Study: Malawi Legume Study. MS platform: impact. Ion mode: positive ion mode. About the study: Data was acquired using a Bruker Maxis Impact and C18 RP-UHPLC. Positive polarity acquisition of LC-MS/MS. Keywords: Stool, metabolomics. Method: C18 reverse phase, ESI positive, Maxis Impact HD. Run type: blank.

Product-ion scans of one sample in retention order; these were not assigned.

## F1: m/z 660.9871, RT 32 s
(153.096,35),
(166.947,28),
(191.107,28),
(215.037,46),
(243.942,44),
(252.929,25),
(287.918,27),
(392.071,37),
(413.995,38),
(430.863,42),
(477.969,28),
(520.463,32),
(527.671,33),
(557.194,30),
(560.738,25),
(565.250,29),
(565.802,29),
(576.850,28),
(604.308,33),
(605.387,30),
(622.024,39),
(629.949,37),
(632.240,38),
(637.299,29),
(648.315,37),
(655.802,48),
(657.360,30),
(660.995,100)

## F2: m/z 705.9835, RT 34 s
(90.977,6),
(157.047,4),
(185.946,4),
(186.011,6),
(239.101,8),
(250.933,4),
(293.117,5),
(312.754,6),
(362.877,6),
(370.896,8),
(384.927,6),
(393.975,6),
(394.869,5),
(468.920,5),
(506.715,5),
(536.819,6),
(562.897,5),
(602.016,16),
(602.856,5),
(619.612,6),
(622.040,19),
(623.018,6),
(632.128,9),
(643.043,8),
(644.013,100),
(645.009,24),
(646.014,10),
(705.977,22)

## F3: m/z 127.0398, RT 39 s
(78.996,7),
(82.064,5),
(84.045,9),
(84.961,18),
(102.952,7),
(102.972,10),
(109.028,5),
(120.981,5),
(127.041,100)

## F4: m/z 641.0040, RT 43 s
(176.025,14),
(204.041,17),
(212.950,14),
(220.930,14),
(254.924,20),
(271.158,14),
(283.868,19),
(289.831,14),
(293.965,13),
(311.132,13),
(331.957,18),
(334.791,13),
(418.045,17),
(421.890,15),
(445.854,15),
(457.936,15),
(475.164,13),
(484.851,12),
(500.813,13),
(531.881,13),
(564.008,12),
(581.402,17),
(582.022,19),
(597.954,13),
(603.015,14),
(617.960,16),
(631.458,17),
(640.998,100)

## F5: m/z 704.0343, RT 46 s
(84.081,5),
(204.976,5),
(225.960,3),
(276.893,3),
(314.841,4),
(342.399,5),
(353.033,6),
(371.986,4),
(374.816,4),
(393.200,3),
(435.965,4),
(439.505,6),
(440.825,4),
(462.939,4),
(466.843,4),
(495.834,6),
(501.726,4),
(582.018,6),
(600.923,4),
(602.025,15),
(622.017,11),
(643.807,5),
(643.928,5),
(644.012,100),
(645.014,23),
(656.806,5),
(685.975,7),
(689.955,5)

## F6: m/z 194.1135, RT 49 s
(118.954,6),
(131.030,11),
(135.021,7),
(135.047,35),
(137.057,6),
(144.025,11),
(170.976,5),
(171.975,9),
(179.003,7),
(182.106,10),
(194.117,100)

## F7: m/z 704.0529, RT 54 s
(80.943,7),
(228.943,9),
(269.103,7),
(277.984,11),
(290.928,7),
(294.961,9),
(301.005,7),
(308.934,6),
(311.262,9),
(312.938,6),
(336.857,7),
(372.882,7),
(422.495,7),
(430.822,6),
(485.147,7),
(496.805,8),
(502.933,7),
(507.135,8),
(517.839,8),
(582.089,7),
(592.854,10),
(602.017,7),
(640.813,8),
(640.996,9),
(644.015,100),
(645.012,27),
(659.068,8),
(684.967,6)

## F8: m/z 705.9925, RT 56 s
(83.022,7),
(84.907,6),
(84.959,5),
(245.942,11),
(247.905,6),
(274.902,6),
(338.815,5),
(352.924,6),
(365.130,6),
(422.212,5),
(426.283,5),
(489.226,6),
(500.784,5),
(529.279,6),
(532.878,7),
(538.785,11),
(542.835,6),
(554.866,8),
(562.037,8),
(582.019,5),
(602.028,14),
(608.838,6),
(613.827,6),
(622.028,18),
(643.884,6),
(644.007,100),
(645.019,22),
(705.989,16)

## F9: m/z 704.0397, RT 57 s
(258.985,5),
(285.071,4),
(317.923,4),
(321.180,3),
(324.962,4),
(334.949,3),
(336.900,3),
(344.021,4),
(348.948,4),
(350.752,4),
(371.220,3),
(410.960,3),
(479.107,3),
(488.095,6),
(508.811,3),
(509.038,3),
(536.853,4),
(572.402,3),
(580.184,3),
(593.061,3),
(603.041,4),
(622.027,9),
(640.995,3),
(643.796,4),
(643.871,3),
(644.010,100),
(644.125,4),
(645.017,14)

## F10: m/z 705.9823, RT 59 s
(191.060,5),
(205.985,6),
(251.936,8),
(289.003,7),
(308.945,6),
(339.067,6),
(343.898,5),
(394.920,5),
(423.485,6),
(426.019,5),
(450.861,6),
(455.993,6),
(478.006,6),
(482.872,9),
(540.012,5),
(551.435,6),
(553.019,5),
(592.882,5),
(602.014,5),
(622.031,9),
(643.731,6),
(643.927,13),
(644.004,100),
(645.008,16),
(645.176,6),
(646.012,5),
(648.533,8),
(657.799,7)

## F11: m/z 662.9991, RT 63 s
(150.936,6),
(168.968,6),
(212.926,6),
(229.944,6),
(337.210,7),
(344.829,8),
(351.974,7),
(392.180,7),
(438.942,6),
(444.784,7),
(450.826,8),
(456.002,7),
(475.994,7),
(480.771,7),
(481.566,7),
(494.818,7),
(504.779,11),
(505.823,7),
(539.994,18),
(542.982,7),
(564.266,6),
(573.136,7),
(602.969,7),
(622.025,100),
(623.033,6),
(641.498,9),
(659.986,37),
(660.994,11)

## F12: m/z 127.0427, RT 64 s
(84.959,100),
(85.961,7),
(97.021,8),
(102.968,62),
(115.029,8),
(121.000,7)

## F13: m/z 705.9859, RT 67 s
(176.938,6),
(253.075,4),
(255.987,5),
(284.932,4),
(288.937,5),
(290.924,4),
(319.037,4),
(397.838,4),
(425.764,4),
(438.400,6),
(453.010,5),
(454.901,6),
(461.954,7),
(474.903,5),
(486.868,4),
(488.042,6),
(515.006,4),
(542.817,5),
(554.919,6),
(585.073,4),
(602.034,15),
(622.047,4),
(642.538,5),
(644.016,100),
(644.969,5),
(645.009,14),
(645.995,9),
(705.977,12)

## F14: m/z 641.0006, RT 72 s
(166.051,20),
(246.917,17),
(249.898,17),
(288.926,14),
(304.925,16),
(305.024,14),
(310.986,14),
(312.871,19),
(328.944,12),
(329.050,12),
(336.939,14),
(358.940,17),
(396.962,15),
(425.891,12),
(435.994,16),
(436.350,18),
(479.973,14),
(483.112,14),
(494.976,12),
(518.011,12),
(519.619,17),
(538.011,13),
(556.779,14),
(584.109,15),
(602.031,39),
(622.028,12),
(637.974,14),
(641.005,100)

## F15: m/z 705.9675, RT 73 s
(83.019,4),
(84.911,4),
(166.952,5),
(191.963,5),
(287.915,6),
(334.928,5),
(355.090,5),
(391.970,4),
(434.994,5),
(435.296,6),
(437.989,5),
(464.849,4),
(475.972,7),
(500.190,6),
(525.434,5),
(562.021,7),
(568.756,5),
(582.020,6),
(600.454,6),
(602.035,14),
(604.023,5),
(622.027,7),
(643.878,7),
(644.010,100),
(645.006,12),
(646.021,6),
(657.987,6),
(665.972,5)

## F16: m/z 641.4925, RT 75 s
(182.993,45),
(212.919,61),
(287.942,35),
(288.937,49),
(308.082,43),
(337.095,55),
(344.814,53),
(351.967,69),
(373.971,39),
(391.987,53),
(433.446,53),
(453.992,39),
(463.405,67),
(471.848,47),
(486.119,73),
(507.887,41),
(514.855,37),
(527.773,53),
(534.879,45),
(542.012,45),
(546.333,51),
(551.229,43),
(562.009,71),
(582.009,43),
(587.084,41),
(602.020,100),
(632.034,65),
(641.497,43)

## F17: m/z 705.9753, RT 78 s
(97.026,6),
(125.992,9),
(131.000,11),
(270.999,8),
(312.927,8),
(355.914,7),
(371.974,7),
(388.905,8),
(426.924,7),
(436.940,9),
(465.976,9),
(492.913,7),
(497.985,7),
(567.213,8),
(572.915,9),
(600.007,7),
(602.024,11),
(603.036,8),
(609.474,10),
(622.029,22),
(622.897,9),
(624.768,7),
(632.910,7),
(641.916,10),
(643.851,7),
(644.011,100),
(645.030,20),
(646.001,7)

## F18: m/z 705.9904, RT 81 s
(82.945,5),
(151.087,5),
(182.964,4),
(256.882,5),
(311.949,5),
(312.898,6),
(363.912,4),
(400.950,5),
(455.990,4),
(477.992,4),
(548.753,6),
(553.161,5),
(572.792,4),
(602.021,6),
(607.460,5),
(616.429,5),
(625.817,6),
(627.925,5),
(644.012,100),
(645.014,12),
(677.980,4)

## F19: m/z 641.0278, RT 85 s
(216.950,17),
(218.955,32),
(247.925,28),
(247.999,27),
(265.947,23),
(276.983,32),
(285.172,21),
(287.953,22),
(292.901,19),
(310.747,17),
(315.871,18),
(365.136,24),
(373.853,33),
(384.921,19),
(455.964,18),
(488.906,29),
(496.762,20),
(533.825,18),
(552.934,21),
(561.998,17),
(580.132,18),
(581.985,18),
(584.821,19),
(598.167,27),
(601.982,34),
(602.027,100),
(603.029,39)

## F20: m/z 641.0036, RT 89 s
(123.992,10),
(205.052,9),
(233.902,11),
(237.100,10),
(269.930,9),
(272.854,9),
(275.949,9),
(332.405,17),
(390.820,9),
(393.965,10),
(426.038,12),
(428.930,15),
(486.907,11),
(529.478,16),
(536.938,11),
(543.315,11),
(546.072,12),
(564.574,12),
(578.436,10),
(581.855,10),
(582.033,11),
(582.674,12),
(602.025,33),
(603.045,10),
(620.653,16),
(621.993,10),
(622.037,12),
(641.004,100)

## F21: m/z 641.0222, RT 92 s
(234.959,65),
(246.042,50),
(312.952,47),
(314.959,75),
(359.109,63),
(392.868,55),
(396.952,47),
(400.838,40),
(404.902,52),
(430.890,57),
(446.995,65),
(465.405,63),
(468.138,52),
(468.764,60),
(498.972,55),
(523.556,65),
(529.345,60),
(538.016,60),
(544.984,85),
(545.691,100),
(551.732,52),
(592.827,67),
(599.426,82),
(602.040,72),
(602.870,72),
(621.986,50)

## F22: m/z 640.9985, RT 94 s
(149.058,20),
(186.961,23),
(251.028,30),
(275.154,21),
(298.021,43),
(329.990,23),
(332.896,30),
(349.008,24),
(371.439,24),
(374.951,17),
(394.872,17),
(473.946,25),
(475.439,30),
(482.865,25),
(495.439,24),
(500.823,34),
(511.019,27),
(519.532,30),
(520.002,27),
(547.032,43),
(558.073,23),
(567.181,25),
(587.984,21),
(601.273,33),
(602.024,100),
(604.037,21),
(605.039,23),
(637.954,25)

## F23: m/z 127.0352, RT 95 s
(84.960,100),
(99.002,7),
(109.029,8),
(110.009,6),
(113.008,11),
(120.982,6)

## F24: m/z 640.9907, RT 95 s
(186.959,29),
(224.885,27),
(229.082,48),
(254.925,36),
(279.319,30),
(285.949,45),
(290.989,27),
(319.220,26),
(320.916,48),
(403.826,37),
(403.986,26),
(419.921,33),
(467.520,31),
(476.908,49),
(503.802,31),
(517.602,30),
(519.513,26),
(526.827,39),
(538.803,27),
(541.997,25),
(552.145,43),
(562.018,32),
(568.880,29),
(578.013,36),
(582.033,35),
(602.020,100),
(602.456,38),
(639.099,39)

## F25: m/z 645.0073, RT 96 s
(247.905,14),
(316.985,15),
(332.915,13),
(355.208,18),
(368.918,20),
(373.294,19),
(379.889,19),
(388.835,17),
(395.829,17),
(418.864,11),
(433.136,12),
(446.868,12),
(448.491,15),
(465.045,13),
(467.900,11),
(478.877,11),
(482.388,26),
(497.686,16),
(566.905,15),
(602.028,14),
(603.010,14),
(605.923,16),
(622.024,13),
(624.629,13),
(641.513,24),
(645.010,100)

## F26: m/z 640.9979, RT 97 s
(211.963,44),
(224.995,56),
(237.953,41),
(240.896,50),
(246.924,44),
(247.937,100),
(248.916,48),
(248.985,52),
(254.929,56),
(288.923,41),
(291.945,39),
(307.150,48),
(309.959,52),
(314.864,43),
(329.900,52),
(343.933,41),
(349.417,67),
(371.962,54),
(377.021,52),
(439.184,52),
(488.313,41),
(502.488,65),
(538.013,63),
(578.822,48),
(597.528,59),
(601.961,44),
(602.009,74),
(603.046,44)

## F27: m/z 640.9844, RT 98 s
(170.941,24),
(286.941,18),
(314.990,24),
(326.200,37),
(339.914,23),
(343.969,17),
(359.248,18),
(373.189,19),
(410.398,22),
(433.982,23),
(450.967,23),
(452.044,19),
(462.894,19),
(499.137,19),
(500.652,24),
(505.493,20),
(534.901,20),
(541.997,17),
(553.961,19),
(571.757,19),
(582.008,27),
(601.944,22),
(601.999,100),
(602.045,24),
(609.629,18),
(622.037,29),
(630.998,32),
(637.227,19)

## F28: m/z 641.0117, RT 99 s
(187.021,13),
(212.918,12),
(219.936,13),
(244.942,13),
(285.067,12),
(288.982,14),
(346.825,11),
(355.286,12),
(378.876,13),
(434.916,12),
(477.992,19),
(496.027,14),
(499.977,12),
(506.562,17),
(508.739,14),
(519.023,12),
(526.968,23),
(537.869,14),
(538.197,13),
(573.728,17),
(583.023,20),
(597.962,15),
(598.879,19),
(602.018,67),
(602.059,16),
(603.019,14),
(604.020,14),
(641.006,100)

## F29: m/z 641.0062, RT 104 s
(160.005,6),
(227.916,6),
(244.921,7),
(246.919,8),
(266.928,6),
(270.920,6),
(277.022,7),
(278.053,10),
(278.907,7),
(286.945,6),
(311.936,6),
(316.944,6),
(320.868,9),
(371.972,6),
(391.876,6),
(419.027,6),
(517.999,7),
(526.767,6),
(539.138,6),
(542.004,7),
(547.748,6),
(561.985,9),
(562.873,12),
(582.011,8),
(583.035,8),
(594.487,8),
(602.021,50),
(641.001,100)

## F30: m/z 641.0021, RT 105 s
(168.969,14),
(254.920,16),
(311.971,14),
(312.904,12),
(411.976,25),
(439.966,22),
(459.198,14),
(464.461,17),
(466.875,16),
(497.288,15),
(509.025,16),
(512.752,12),
(517.872,13),
(519.966,12),
(521.999,17),
(528.945,20),
(538.024,16),
(542.017,12),
(562.021,13),
(568.095,14),
(582.006,31),
(583.640,18),
(601.769,16),
(602.021,100),
(603.033,24),
(604.222,17),
(622.033,21),
(641.004,75)
